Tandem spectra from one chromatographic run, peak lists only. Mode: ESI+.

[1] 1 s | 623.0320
289.944  5 | 331.956  9 | 351.960  7 | 393.971  21 | 413.977  14 | 415.972  15 | 455.988  18 | 457.984  7 | 475.994  22 | 477.990  37 | 540.007  96 | 541.011  11 | 558.017  36 | 623.032  100

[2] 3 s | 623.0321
289.943  6 | 331.954  11 | 351.961  9 | 393.972  18 | 413.976  14 | 415.972  14 | 455.988  16 | 457.984  6 | 475.994  22 | 477.990  37 | 540.007  88 | 541.007  9 | 558.016  32 | 623.032  100

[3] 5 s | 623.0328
289.943  6 | 331.955  11 | 351.962  8 | 353.958  5 | 393.971  21 | 413.978  14 | 415.973  12 | 455.988  17 | 475.995  24 | 477.990  35 | 540.006  93 | 541.008  10 | 558.016  35 | 623.032  100

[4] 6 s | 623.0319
289.944  6 | 331.955  11 | 351.960  8 | 353.957  5 | 393.971  20 | 413.978  13 | 415.973  12 | 455.988  17 | 475.994  20 | 477.989  37 | 540.005  96 | 541.010  11 | 558.016  34 | 623.032  100

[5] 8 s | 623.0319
289.945  6 | 331.953  9 | 351.959  8 | 353.956  5 | 393.972  19 | 413.978  13 | 415.972  13 | 455.987  17 | 475.994  19 | 477.989  36 | 540.006  94 | 541.008  9 | 558.016  33 | 623.032  100

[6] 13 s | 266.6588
80.948  9 | 82.945  4 | 110.073  3 | 120.002  3 | 146.020  6 | 150.016  13 | 164.930  100 | 169.096  27 | 191.077  3 | 199.991  8 | 200.036  6 | 219.082  6

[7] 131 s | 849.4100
187.108  11 | 229.155  14 | 357.176  17 | 405.161  14 | 454.230  68 | 455.233  18 | 493.242  20 | 511.251  14 | 624.300  23 | 625.296  9 | 676.281  9 | 721.352  90 | 722.353  35 | 849.411  100

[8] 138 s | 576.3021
213.124  12 | 217.120  43 | 229.155  21 | 235.120  14 | 245.129  13 | 266.126  25 | 314.172  100 | 315.171  20 | 331.163  13 | 363.179  28 | 376.191  12 | 419.721  15 | 428.215  25 | 573.316  14

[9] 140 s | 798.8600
244.130  100 | 245.132  12 | 261.123  9 | 272.125  13 | 299.210  12 | 454.232  12 | 504.246  54 | 505.248  14 | 551.756  25 | 552.259  16 | 559.323  25 | 713.809  9 | 796.388  14 | 798.870  14

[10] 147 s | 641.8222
217.119  44 | 218.122  6 | 235.120  9 | 269.108  18 | 314.172  100 | 315.175  18 | 363.179  12 | 380.174  18 | 380.673  7 | 397.166  17 | 428.699  5 | 485.241  10 | 573.315  8 | 641.822  13

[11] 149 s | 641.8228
155.082  9 | 212.104  12 | 217.119  43 | 269.108  16 | 272.162  11 | 314.172  100 | 315.175  18 | 329.181  12 | 363.178  12 | 380.173  18 | 397.166  15 | 485.240  9 | 639.348  12 | 641.823  10

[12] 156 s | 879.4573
155.082  8 | 268.130  6 | 325.152  5 | 341.221  5 | 357.178  13 | 454.230  97 | 455.234  22 | 511.251  53 | 512.256  13 | 523.288  13 | 693.358  8 | 721.389  14 | 722.391  6 | 879.458  100

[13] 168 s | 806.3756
120.081  4 | 203.121  5 | 226.119  4 | 231.117  8 | 245.129  5 | 299.136  4 | 323.172  5 | 331.162  16 | 404.165  5 | 428.215  100 | 429.218  20 | 575.284  11 | 602.278  12 | 806.384  6

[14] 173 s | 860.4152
171.077  11 | 188.103  7 | 203.103  24 | 229.155  7 | 260.124  9 | 284.161  10 | 373.173  100 | 374.176  18 | 375.169  9 | 460.257  11 | 488.250  11 | 656.326  25 | 657.327  9 | 860.416  20

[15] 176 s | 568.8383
70.066  6 | 129.103  6 | 133.061  5 | 213.088  11 | 226.119  15 | 230.114  100 | 231.117  12 | 339.204  12 | 468.246  21 | 469.250  6 | 553.336  3

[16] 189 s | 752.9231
215.140  100 | 216.143  13 | 226.119  14 | 316.188  15 | 340.162  30 | 344.184  12 | 425.252  11 | 453.247  34 | 540.279  12 | 635.352  16 | 636.344  12 | 638.351  27 | 653.363  44 | 654.365  17

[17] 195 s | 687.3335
70.066  6 | 167.082  5 | 183.149  6 | 212.103  17 | 213.123  6 | 217.083  22 | 229.156  100 | 230.159  16 | 288.120  10 | 440.251  19 | 441.255  6 | 534.221  15 | 647.301  5 | 685.366  23

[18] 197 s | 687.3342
197.129  6 | 212.104  12 | 213.123  9 | 217.083  12 | 229.156  100 | 230.115  12 | 230.157  12 | 244.130  7 | 288.120  10 | 309.146  6 | 360.192  11 | 440.252  14 | 534.219  11 | 685.368  77

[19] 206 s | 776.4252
229.155  9 | 230.114  14 | 245.114  100 | 246.118  9 | 296.198  10 | 331.161  11 | 395.265  7 | 455.265  8 | 583.324  28 | 584.326  10 | 626.349  9 | 707.410  9 | 725.422  21 | 726.421  8

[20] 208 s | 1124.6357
342.180  12 | 344.185  14 | 455.266  15 | 472.239  11 | 583.325  43 | 584.325  15 | 585.334  8 | 781.462  52 | 782.466  21 | 827.427  9 | 926.501  100 | 927.501  47 | 928.506  14 | 1124.635  50

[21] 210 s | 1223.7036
342.182  13 | 455.266  16 | 583.324  40 | 584.327  12 | 682.393  10 | 752.472  20 | 827.434  12 | 880.529  56 | 881.535  25 | 926.499  100 | 927.502  46 | 928.504  15 | 1025.569  10 | 1223.702  58

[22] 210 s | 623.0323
229.156  9 | 289.945  5 | 331.955  7 | 351.960  6 | 393.970  16 | 413.977  11 | 415.973  12 | 455.988  15 | 475.995  17 | 477.991  32 | 540.007  84 | 541.010  7 | 558.016  30 | 623.032  100

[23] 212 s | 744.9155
169.134  54 | 197.128  14 | 229.156  100 | 230.158  12 | 338.136  44 | 409.209  40 | 410.212  11 | 437.204  66 | 438.207  16 | 550.288  20 | 607.310  8 | 624.881  10 | 625.380  9 | 686.401  11

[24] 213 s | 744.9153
70.066  13 | 169.134  64 | 197.129  15 | 229.155  100 | 230.159  15 | 233.129  8 | 338.136  45 | 339.140  10 | 409.208  40 | 410.212  11 | 437.203  61 | 438.208  17 | 550.287  17 | 686.400  11

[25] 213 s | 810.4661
200.140  5 | 263.140  24 | 264.142  4 | 360.192  100 | 361.196  23 | 362.196  3 | 459.260  4 | 638.351  5

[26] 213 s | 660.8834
169.133  10 | 197.129  27 | 199.109  21 | 227.104  46 | 229.118  14 | 229.156  11 | 296.197  39 | 342.182  11 | 344.182  100 | 345.186  20 | 395.268  17 | 455.269  16 | 583.326  24 | 584.324  10

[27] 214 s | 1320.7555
296.200  18 | 360.200  12 | 492.319  12 | 583.325  46 | 584.329  14 | 627.348  13 | 827.431  17 | 849.521  17 | 926.501  86 | 927.503  45 | 928.497  13 | 977.579  35 | 978.588  22 | 1320.759  100

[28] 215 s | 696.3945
70.066  8 | 155.119  6 | 200.140  43 | 228.135  12 | 245.114  100 | 246.117  11 | 342.182  17 | 427.270  6 | 455.265  17 | 472.292  8 | 555.332  5 | 583.325  32 | 584.328  12 | 638.352  13

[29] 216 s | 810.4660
200.141  4 | 229.153  3 | 245.115  4 | 263.140  23 | 360.193  100 | 361.195  20 | 362.201  4 | 459.259  3 | 638.351  4

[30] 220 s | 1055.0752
245.114  100 | 246.117  12 | 344.184  10 | 360.191  8 | 373.178  9 | 455.265  9 | 583.327  37 | 584.328  12 | 827.425  34 | 828.431  24 | 941.012  17 | 941.510  17 | 942.011  9 | 1032.607  8

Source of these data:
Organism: Bacteroides thetaiotaomicron
Mass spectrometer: impact HD
Study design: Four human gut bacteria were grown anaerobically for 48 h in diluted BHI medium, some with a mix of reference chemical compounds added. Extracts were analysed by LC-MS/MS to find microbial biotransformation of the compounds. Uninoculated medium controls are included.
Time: 48 h
Material: bacterial culture
Treatment: reference chemical compound mix
Medium: diluted BHI
Setting: anaerobic
Strain: VPI-5482
Extract: methanol-water (1:1)
Dataset: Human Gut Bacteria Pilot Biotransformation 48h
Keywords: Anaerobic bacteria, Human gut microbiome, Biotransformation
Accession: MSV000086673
